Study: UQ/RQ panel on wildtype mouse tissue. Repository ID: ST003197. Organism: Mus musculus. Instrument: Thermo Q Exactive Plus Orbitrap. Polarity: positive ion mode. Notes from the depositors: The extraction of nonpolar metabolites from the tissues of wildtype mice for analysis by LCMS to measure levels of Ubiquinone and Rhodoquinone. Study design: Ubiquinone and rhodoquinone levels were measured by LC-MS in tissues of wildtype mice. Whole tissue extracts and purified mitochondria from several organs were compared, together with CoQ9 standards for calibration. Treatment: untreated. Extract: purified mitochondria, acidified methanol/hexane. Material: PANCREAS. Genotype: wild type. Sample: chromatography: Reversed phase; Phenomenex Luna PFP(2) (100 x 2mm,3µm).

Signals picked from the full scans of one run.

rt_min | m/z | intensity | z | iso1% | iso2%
1.47 | 884.515 | 3.2e4 | - | - | -
1.47 | 831.560 | 2.6e4 | - | - | -
1.47 | 908.633 | 2.1e4 | - | - | -
1.48 | 805.556 | 4.7e4 | - | - | -
1.48 | 930.624 | 2.6e4 | - | - | -
1.48 | 607.095 | 2.1e4 | 3 | 92 | -
1.48 | 862.664 | 7.1e4 | - | - | -
1.48 | 749.514 | 2.9e4 | - | - | -
1.48 | 932.515 | 2.4e4 | - | - | -
1.48 | 733.573 | 7.8e4 | - | - | -
1.48 | 757.551 | 4.9e4 | - | - | -
1.48 | 758.273 | 4.3e4 | - | - | -
1.48 | 833.592 | 3.3e4 | - | - | -
1.48 | 768.265 | 2.1e4 | - | - | -
1.48 | 630.520 | 6.1e4 | - | - | -
1.48 | 755.501 | 6.0e4 | - | - | -
1.48 | 774.610 | 4.1e4 | - | - | -
1.48 | 874.732 | 3.5e4 | - | - | -
1.48 | 856.510 | 2.3e4 | - | - | -
1.49 | 758.342 | 2.4e4 | - | - | -
1.49 | 764.606 | 5.7e4 | - | - | -
1.49 | 882.626 | 2.6e4 | - | - | -
1.49 | 891.591 | 2.1e4 | - | - | -
1.50 | 865.585 | 2.8e4 | - | - | -
1.50 | 877.562 | 2.4e4 | - | - | -
1.50 | 630.541 | 5.8e4 | - | - | -
1.50 | 928.582 | 3.5e4 | - | - | -
1.50 | 834.241 | 2.4e4 | - | - | -
1.50 | 754.556 | 2.5e4 | - | - | -
1.50 | 749.533 | 2.3e4 | - | - | -
1.50 | 842.670 | 2.2e4 | - | - | -
1.50 | 600.506 | 2.1e4 | - | - | -
1.51 | 846.616 | 2.7e4 | - | - | -
1.51 | 875.515 | 2.1e4 | - | - | -
1.52 | 852.506 | 2.1e4 | - | - | -
1.52 | 749.513 | 2.7e4 | - | - | -
1.52 | 868.492 | 2.0e4 | - | - | -
1.52 | 861.524 | 2.9e4 | 1 | 86 | -
1.53 | 842.543 | 3.5e4 | - | - | -
1.55 | 828.530 | 3.0e4 | - | - | -
1.55 | 757.558 | 3.1e4 | - | - | -
1.55 | 834.251 | 2.3e4 | - | - | -
1.56 | 820.580 | 2.7e4 | - | - | -
1.56 | 865.577 | 2.9e4 | - | - | -
1.56 | 844.615 | 2.6e4 | - | - | -
1.56 | 764.518 | 2.1e4 | - | - | -
1.56 | 878.575 | 2.9e4 | - | - | -
1.56 | 721.557 | 2.4e4 | - | - | -
1.57 | 758.271 | 3.8e4 | - | - | -
1.57 | 874.501 | 3.2e4 | - | - | -
1.57 | 928.607 | 3.2e4 | - | - | -
1.57 | 868.479 | 2.1e4 | - | - | -
1.58 | 814.670 | 3.1e4 | - | - | -
1.58 | 708.508 | 2.6e4 | - | - | -
1.58 | 775.599 | 6.1e4 | - | - | -
1.58 | 815.545 | 4.5e4 | - | - | -
1.59 | 863.564 | 6.5e4 | - | - | -
1.59 | 903.590 | 3.5e4 | - | - | -
1.59 | 833.244 | 3.2e4 | 3 | 85 | -
1.59 | 852.521 | 2.1e4 | - | - | -
1.59 | 856.528 | 2.1e4 | - | - | -
1.59 | 820.585 | 2.9e4 | - | - | -
1.59 | 798.610 | 3.4e4 | - | - | -
1.59 | 930.624 | 2.7e4 | - | - | -
1.59 | 929.556 | 2.1e4 | - | - | -
1.60 | 884.514 | 3.3e4 | - | - | -
1.60 | 828.520 | 3.0e4 | - | - | -
1.61 | 862.540 | 3.5e4 | - | - | -
1.61 | 928.606 | 3.1e4 | - | - | -
1.61 | 901.544 | 2.1e4 | - | - | -
1.62 | 798.586 | 3.5e4 | - | - | -
1.62 | 912.569 | 3.6e4 | - | - | -
1.62 | 875.517 | 2.1e4 | - | - | -
1.62 | 764.516 | 2.1e4 | - | - | -
1.62 | 655.569 | 3.5e4 | - | - | -
1.62 | 758.341 | 2.1e4 | - | - | -
1.63 | 842.672 | 2.1e4 | - | - | -
1.63 | 754.556 | 2.6e4 | - | - | -
1.63 | 929.561 | 2.1e4 | - | - | -
1.64 | 874.516 | 3.3e4 | - | - | -
1.64 | 878.585 | 2.6e4 | - | - | -
1.64 | 852.507 | 2.6e4 | - | - | -
1.64 | 844.609 | 2.6e4 | - | - | -
1.64 | 814.677 | 3.1e4 | - | - | -
1.64 | 792.060 | 2.8e4 | - | - | -
1.64 | 856.508 | 2.1e4 | - | - | -
1.65 | 878.569 | 2.9e4 | - | - | -
1.65 | 834.239 | 2.5e4 | - | - | -
1.66 | 850.484 | 2.2e4 | - | - | -
1.66 | 842.521 | 3.6e4 | - | - | -
1.66 | 865.580 | 2.5e4 | - | - | -
1.67 | 928.578 | 3.1e4 | - | - | -
1.67 | 814.671 | 2.9e4 | - | - | -
1.67 | 878.581 | 2.4e4 | - | - | -
1.67 | 868.485 | 2.1e4 | - | - | -
1.67 | 861.527 | 3.1e4 | - | - | -
1.68 | 770.032 | 3.0e4 | 1 | 23 | -
1.68 | 928.604 | 2.9e4 | - | - | -
1.68 | 834.250 | 2.3e4 | - | - | -
1.69 | 708.506 | 3.5e4 | - | - | -
